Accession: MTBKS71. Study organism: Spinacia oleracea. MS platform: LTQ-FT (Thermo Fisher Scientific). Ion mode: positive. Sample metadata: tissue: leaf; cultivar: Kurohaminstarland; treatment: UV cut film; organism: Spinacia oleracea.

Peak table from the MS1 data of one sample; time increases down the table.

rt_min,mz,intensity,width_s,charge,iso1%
37.94,394.886,1.2e4,12,-,-
37.94,502.579,1.1e4,28,-,-
37.99,238.138,1.5e4,5,-,-
38.02,951.550,2.6e4,8,1,48
38.02,158.762,9.7e3,7,-,-
38.02,381.036,9.5e3,10,-,-
38.04,308.001,1.5e4,10,1,21
38.07,789.768,1.4e4,17,-,-
38.07,394.895,1.3e4,22,-,-
38.07,460.708,1.2e4,12,-,-
38.07,502.591,1.1e4,19,-,-
38.07,921.393,1.1e4,56,-,-
38.07,425.269,1.0e4,14,-,-
38.10,552.849,1.4e4,20,-,-
38.13,309.998,1.5e4,42,-,-
38.13,425.265,1.1e4,14,-,-
38.13,717.527,8.7e3,162,-,-
38.16,350.117,2.5e4,91,-,-
38.16,552.843,1.4e4,19,-,-
38.16,502.585,1.1e4,14,-,-
38.16,368.563,8.5e3,10,-,-
38.19,1074.092,2.0e4,27,-,-
38.22,394.900,8.0e3,23,-,-
38.25,691.073,1.3e4,7,-,-
38.28,1073.840,2.6e4,18,-,-
38.28,1073.589,1.7e4,14,1,66
38.28,1431.456,1.3e4,23,1,66
38.28,1431.788,1.2e4,18,1,24
38.28,552.863,1.1e4,27,-,-
38.28,394.909,8.4e3,12,-,-
38.30,1074.341,1.4e4,16,1,22
38.30,1073.338,9.5e3,21,-,-
38.30,470.358,9.5e3,38,-,-
38.33,236.184,2.3e4,24,1,10
38.33,1431.119,1.3e4,23,1,74
38.33,789.756,1.1e4,9,-,-
38.33,812.420,9.4e3,72,-,-
38.33,382.030,8.0e3,9,-,-
38.36,691.026,1.6e4,13,-,-
38.36,359.077,1.3e4,14,-,-
38.36,425.250,9.8e3,11,-,-
38.36,921.358,8.8e3,14,-,-
38.36,823.377,8.2e3,49,-,-
38.39,696.418,2.2e4,9,1,43
38.42,661.381,1.2e4,9,-,-
38.42,382.030,8.0e3,11,-,-
38.48,614.279,1.4e4,30,-,-
38.48,552.849,1.2e4,16,-,-
38.51,552.843,1.4e4,19,-,-
38.51,1382.056,9.7e3,11,-,-
38.51,921.383,8.5e3,25,-,-
38.54,691.053,1.7e4,14,-,-
38.54,394.890,1.1e4,16,-,-
38.54,460.703,1.0e4,54,-,-
38.54,425.266,1.0e4,14,-,-
38.54,502.585,9.9e3,21,-,-
38.57,817.515,2.3e4,253,-,-
38.57,614.262,1.5e4,23,-,-
38.57,691.042,1.5e4,23,-,-
38.57,309.998,1.4e4,7,-,-
38.57,789.770,1.3e4,28,-,-
38.57,368.566,8.1e3,21,-,-
38.63,789.756,1.3e4,14,-,-
38.63,394.884,9.4e3,7,-,-
38.63,425.260,9.4e3,10,-,-
38.63,502.578,8.8e3,16,-,-
38.66,541.282,2.7e4,44,-,-
38.66,614.252,1.7e4,16,-,-
38.66,394.878,1.2e4,16,-,-
38.66,502.573,1.1e4,19,-,-
38.66,425.256,1.1e4,16,-,-
38.66,460.693,1.0e4,16,-,-
38.66,921.363,9.6e3,21,-,-
38.69,614.239,1.6e4,9,-,-
38.69,552.817,1.6e4,9,-,-
38.69,394.872,1.2e4,7,-,-
38.69,502.564,1.1e4,19,-,-
38.69,425.249,1.1e4,19,-,-
38.69,818.518,1.1e4,169,-,-
38.71,309.998,1.4e4,10,-,-
38.71,789.746,1.3e4,17,-,-
38.77,691.031,1.7e4,19,-,-
38.77,552.841,1.0e4,10,-,-
38.80,308.001,1.5e4,23,-,-
38.80,541.615,1.0e4,26,-,-
38.83,614.270,1.5e4,16,-,-
38.83,691.049,1.4e4,26,-,-
38.83,382.030,8.5e3,54,-,-
38.86,236.184,2.3e4,33,-,-
38.86,425.270,8.0e3,30,-,-
38.89,552.849,1.4e4,9,-,-
38.89,649.396,1.1e4,9,1,44
38.89,826.424,8.1e3,26,-,-
38.89,470.358,8.0e3,28,-,-
38.92,614.277,1.5e4,19,-,-
38.92,308.001,1.5e4,16,-,-
38.92,691.062,1.4e4,12,-,-
38.92,452.278,1.4e4,7,-,-
38.92,394.897,1.0e4,21,-,-
38.92,425.275,9.4e3,14,-,-
38.92,460.715,9.3e3,14,-,-
38.95,378.030,8.2e3,90,1,40
38.98,809.397,2.6e4,42,-,-
39.01,614.260,1.7e4,16,-,-
39.01,789.754,1.2e4,16,-,-
39.01,502.581,1.0e4,12,-,-
39.01,425.258,9.7e3,19,-,-
39.07,502.591,9.1e3,25,-,-
39.09,716.524,2.2e4,253,-,-
39.12,541.282,2.2e4,17,-,-
39.12,541.616,8.3e3,17,-,-
39.15,696.418,2.9e4,12,1,31
39.18,614.252,1.4e4,9,-,-
39.18,691.032,1.4e4,9,-,-
39.18,552.829,1.1e4,7,-,-
39.18,517.338,1.1e4,9,-,-
39.18,1105.641,1.0e4,16,-,-
39.18,502.572,8.6e3,9,-,-
39.21,1242.543,2.1e4,94,1,51
39.21,394.876,9.7e3,17,-,-
39.24,236.184,2.1e4,12,-,-
39.24,552.840,1.2e4,10,-,-
39.24,425.263,8.8e3,10,-,-
39.24,460.702,8.4e3,7,-,-
39.27,309.998,1.3e4,9,-,-
39.27,552.819,1.1e4,9,-,-
39.30,551.353,1.6e4,257,-,-
39.30,509.288,1.3e4,30,-,-
39.33,1241.539,2.9e4,87,-,-
39.33,614.279,1.1e4,7,-,-
39.33,394.901,8.8e3,11,-,-
39.33,1230.553,8.2e3,92,-,-
39.33,502.594,8.2e3,12,-,-
39.36,541.282,2.9e4,23,-,-
39.36,691.064,1.5e4,9,-,-
39.36,552.855,1.1e4,9,-,-
39.36,502.600,8.7e3,9,-,-
39.38,614.267,1.7e4,14,-,-
39.38,423.275,1.4e4,9,-,-
39.38,394.890,1.2e4,9,-,-
39.41,614.254,1.9e4,12,-,-
39.41,789.740,1.6e4,16,-,-
39.41,308.001,1.4e4,26,-,-
39.44,691.026,1.9e4,16,-,-
39.44,425.252,1.1e4,17,-,-
39.47,552.823,1.3e4,29,-,-
39.47,468.309,1.0e4,12,1,23
39.47,834.542,9.2e3,104,1,39
39.47,1229.549,8.6e3,101,-,-
39.50,308.001,1.6e4,10,-,-
39.50,1049.814,1.6e4,34,2,67
39.53,614.268,1.6e4,14,-,-
39.53,309.998,1.6e4,47,-,-
39.53,502.586,8.9e3,5,-,-
39.53,470.358,8.9e3,47,-,-
39.56,623.279,8.9e3,92,-,-
39.62,394.873,1.2e4,27,-,-
39.65,614.238,2.0e4,20,-,-
39.65,502.560,1.3e4,22,-,-
39.65,460.682,1.0e4,22,-,-
39.68,691.016,2.0e4,17,-,-
39.68,1105.602,1.1e4,24,-,-
39.73,1050.065,1.7e4,27,-,-
39.73,1049.311,8.1e3,34,-,-
39.76,236.184,2.5e4,27,-,-
39.76,614.264,1.9e4,17,-,-
39.76,552.833,1.8e4,11,-,-
39.76,789.752,1.6e4,24,-,-
39.76,259.162,1.4e4,11,-,-
39.76,394.886,1.3e4,11,-,-
39.76,502.576,1.3e4,10,-,-
39.76,921.372,1.3e4,24,-,-
39.76,425.258,1.2e4,10,-,-
39.76,460.698,1.1e4,13,-,-
39.76,1035.645,8.8e3,8,-,-
39.76,1399.080,8.6e3,13,-,-
39.79,1103.324,2.2e4,15,-,-
39.79,1469.428,1.9e4,11,3,188
39.79,552.814,1.7e4,20,-,-
39.79,789.727,1.5e4,22,-,-
39.79,995.613,1.5e4,10,1,36
39.79,1102.320,1.4e4,13,-,-
39.79,1126.604,1.3e4,11,1,71
39.79,921.343,1.2e4,24,-,-
39.79,425.245,1.1e4,18,-,-
39.79,172.778,9.5e3,10,-,-
39.81,614.252,1.8e4,18,-,-
39.81,394.882,1.2e4,18,-,-
39.81,460.693,9.6e3,8,-,-
39.81,368.562,9.0e3,20,-,-
39.81,1103.810,8.1e3,13,-,-
39.84,1049.563,1.6e4,32,-,-
39.84,394.868,1.4e4,8,-,-
39.84,460.674,1.2e4,10,-,-
39.84,381.036,1.1e4,148,-,-
39.84,478.284,8.6e3,10,-,-
39.89,394.890,8.8e3,8,-,-
39.95,350.117,2.3e4,20,-,-
39.98,614.258,1.5e4,28,-,-
39.98,691.039,1.5e4,9,-,-
39.98,552.835,1.3e4,9,-,-
39.98,1105.642,1.1e4,26,-,-
40.01,493.338,1.5e4,9,-,-
40.01,717.528,1.0e4,37,-,-
40.01,677.373,8.8e3,9,-,-
40.01,1263.667,8.4e3,11,-,-
40.04,440.278,2.3e4,11,-,-
40.08,614.282,1.6e4,20,-,-
40.08,691.062,1.6e4,13,-,-
40.08,789.783,1.3e4,13,-,-
40.08,552.852,1.3e4,25,-,-
40.08,502.593,1.1e4,11,-,-
40.08,460.712,1.0e4,18,-,-
40.08,921.405,9.9e3,11,-,-
40.08,425.274,9.4e3,18,-,-
40.08,1382.080,9.3e3,16,-,-
40.11,236.184,2.1e4,9,-,-
40.11,452.278,9.1e3,11,-,-
40.14,812.422,1.1e4,16,-,-
40.14,541.615,9.7e3,18,-,-
40.17,818.518,9.7e3,83,-,-
40.20,541.282,2.8e4,54,-,-
40.20,502.579,9.5e3,30,-,-
40.28,425.258,9.7e3,14,-,-
40.31,541.617,1.0e4,17,-,-
40.31,1382.036,8.7e3,19,-,-
40.31,425.263,7.9e3,12,-,-
40.31,460.701,7.9e3,15,-,-
40.34,439.358,2.1e4,25,1,28
40.34,394.908,1.1e4,10,-,-
40.37,350.117,2.3e4,44,-,-
40.37,308.001,1.8e4,21,-,-
40.37,309.998,1.4e4,17,-,-
40.37,394.889,9.9e3,12,-,-
40.37,502.584,9.6e3,10,-,-
40.40,691.048,1.6e4,15,-,-
40.40,552.842,1.3e4,12,-,-
40.45,552.863,1.6e4,8,-,-
40.45,789.794,1.3e4,13,-,-
40.45,502.602,1.3e4,13,-,-
40.45,425.282,1.2e4,8,-,-
40.45,368.579,1.0e4,13,-,-
40.48,1270.691,2.9e4,12,1,69
40.48,1049.564,1.0e4,13,-,-
40.48,614.247,9.6e3,13,-,-
40.48,552.825,9.0e3,12,-,-
40.51,239.146,2.7e4,7,-,-
40.51,236.184,1.9e4,15,-,-
40.51,614.287,1.9e4,26,-,-
40.51,1086.571,9.6e3,12,1,58
40.51,239.149,8.0e3,12,-,-
40.54,812.418,1.1e4,120,-,-
40.54,394.901,1.0e4,19,-,-
40.54,425.278,8.8e3,10,-,-
40.54,460.718,8.8e3,8,-,-
40.56,1049.063,1.0e4,17,1,63
40.62,236.184,1.8e4,9,-,-
40.65,614.277,1.7e4,30,-,-
40.65,308.001,1.6e4,14,-,-
40.65,992.610,1.2e4,9,1,57
40.68,691.063,1.6e4,24,-,-
40.68,309.998,1.5e4,26,1,24
40.71,1046.666,1.7e4,9,1,69
40.71,1159.662,1.4e4,20,3,278
40.71,552.856,1.3e4,19,-,-
40.71,1067.573,1.0e4,13,2,131
40.71,502.596,9.3e3,21,-,-
40.74,1123.598,2.6e4,11,1,62
40.74,236.184,2.6e4,17,-,-
40.74,353.269,2.5e4,11,1,27
40.74,1029.639,1.4e4,9,1,70
40.74,394.891,1.3e4,16,-,-
40.74,864.434,1.2e4,13,1,42
40.74,553.279,1.0e4,11,-,-
40.74,705.407,1.0e4,11,-,-
40.77,394.895,1.2e4,30,-,-
40.77,599.411,1.1e4,11,-,-
40.77,425.269,1.0e4,7,-,-
40.77,460.710,9.7e3,26,-,-
40.80,394.882,9.3e3,15,-,-
40.80,1161.333,8.6e3,15,-,-
40.83,691.034,1.3e4,15,-,-
40.83,614.256,1.3e4,15,-,-
40.83,552.832,1.1e4,11,-,-
40.83,789.751,1.1e4,13,-,-
40.86,381.036,1.0e4,35,-,-
40.90,350.117,2.0e4,15,1,18
40.90,308.001,1.5e4,11,-,-
40.90,551.854,1.1e4,22,-,-
40.90,625.277,7.9e3,61,-,-
40.93,493.338,1.6e4,9,-,-
40.93,552.844,1.2e4,11,-,-
40.93,677.373,8.0e3,11,-,-
40.96,1263.668,9.1e3,9,1,77
40.96,637.381,9.0e3,13,1,38
40.96,425.275,8.2e3,17,-,-
41.08,552.836,1.2e4,9,-,-
41.11,691.040,1.5e4,11,-,-
41.11,789.756,1.2e4,9,-,-
41.14,541.282,2.4e4,34,-,-
41.14,350.117,2.2e4,19,-,-
41.17,353.268,1.4e4,7,-,-
41.17,681.407,8.7e3,17,-,-
41.23,257.660,1.2e4,6,-,-
41.27,308.001,2.1e4,31,-,-
41.27,890.354,1.6e4,6,-,-
41.27,394.891,1.3e4,18,-,-
41.27,425.268,1.1e4,14,-,-
41.27,460.705,1.1e4,20,-,-
41.30,1132.743,2.6e4,133,1,76
41.30,691.048,2.5e4,20,-,-
41.30,614.265,2.2e4,22,-,-
41.30,789.765,2.0e4,18,-,-
41.30,921.387,1.5e4,18,-,-
41.30,546.365,1.4e4,12,1,58
41.30,532.338,1.2e4,16,-,-
41.30,1324.736,1.1e4,12,2,153
41.33,864.434,3.0e4,16,1,44
41.33,171.777,2.9e4,8,3,20
41.33,585.376,2.7e4,12,1,30
41.33,1051.624,2.6e4,12,1,49
41.33,553.279,2.3e4,16,1,31
41.33,890.356,2.1e4,10,1,41
41.33,514.817,2.0e4,8,-,-
41.33,1120.734,2.0e4,40,1,26
41.33,599.392,1.9e4,12,1,32
41.33,537.305,1.8e4,16,1,34
41.33,1105.659,1.6e4,16,-,-
41.33,257.664,1.5e4,10,-,-
41.33,394.895,1.4e4,18,-,-
41.33,1382.056,1.4e4,16,-,-
41.33,460.711,1.3e4,16,-,-
41.33,502.584,1.3e4,20,-,-
41.33,425.263,1.3e4,27,-,-
41.33,460.699,1.2e4,22,-,-
41.33,394.886,1.2e4,24,-,-
41.33,614.282,9.5e3,18,-,-
41.33,368.560,8.7e3,31,-,-
41.33,335.259,8.6e3,10,-,-
41.33,1146.759,7.9e3,22,-,-
41.37,1067.573,2.4e4,18,2,162
41.37,691.060,2.3e4,10,-,-
41.37,614.276,2.2e4,18,-,-
41.37,552.851,1.9e4,8,-,-
41.37,502.593,1.4e4,12,-,-
41.37,425.272,1.3e4,14,-,-
41.37,394.899,1.1e4,10,-,-
41.37,1067.601,9.8e3,10,-,-
41.37,378.030,8.4e3,29,-,-
41.37,552.861,8.2e3,18,-,-
41.37,691.071,8.1e3,14,-,-
41.40,309.998,1.8e4,24,-,-
41.40,381.036,1.1e4,82,-,-
41.40,425.249,8.6e3,22,-,-
41.51,309.998,1.5e4,15,-,-
41.51,502.575,1.0e4,27,-,-
41.51,425.259,9.6e3,54,-,-
41.53,614.254,1.6e4,16,-,-
41.53,834.543,8.5e3,46,-,-
41.66,921.349,7.9e3,16,-,-
41.69,691.026,1.6e4,24,-,-
41.69,614.246,1.4e4,14,-,-
41.69,552.823,1.3e4,16,-,-
41.69,789.737,1.2e4,31,-,-
41.69,394.876,9.6e3,12,-,-
41.69,502.568,9.5e3,16,-,-
41.69,460.689,8.6e3,57,-,-
41.75,614.235,1.2e4,19,-,-
41.75,425.250,7.9e3,11,-,-
41.78,194.475,8.6e3,7,-,-
41.80,599.411,2.2e4,10,1,42
41.80,691.065,1.8e4,12,-,-
41.80,614.280,1.8e4,8,-,-
41.80,291.707,1.5e4,10,2,30
41.80,552.853,1.4e4,23,-,-
41.80,394.898,1.2e4,10,-,-
41.80,502.596,1.1e4,16,-,-
41.80,425.272,1.0e4,17,-,-
41.80,460.713,9.4e3,8,-,-
41.86,614.265,1.1e4,16,-,-
41.86,541.616,1.1e4,35,-,-
41.86,394.891,8.2e3,10,-,-
41.86,460.700,8.0e3,21,-,-
41.89,698.434,2.9e4,12,1,33
41.89,350.117,2.2e4,51,-,-
41.89,394.893,1.0e4,7,-,-
41.89,460.706,8.3e3,25,-,-
41.92,502.586,8.4e3,14,-,-
41.95,551.353,1.6e4,77,-,-
41.95,789.768,1.1e4,11,-,-
41.95,1105.653,8.7e3,32,-,-
41.98,757.559,2.4e4,418,-,-
41.98,309.998,1.7e4,40,-,-
41.98,308.001,1.6e4,9,-,-
41.98,789.749,1.1e4,18,-,-
42.01,483.273,2.5e4,32,1,31
42.07,236.184,2.2e4,42,1,11
42.07,691.019,1.4e4,5,-,-
42.07,552.810,1.0e4,7,-,-
42.07,614.230,9.2e3,9,-,-
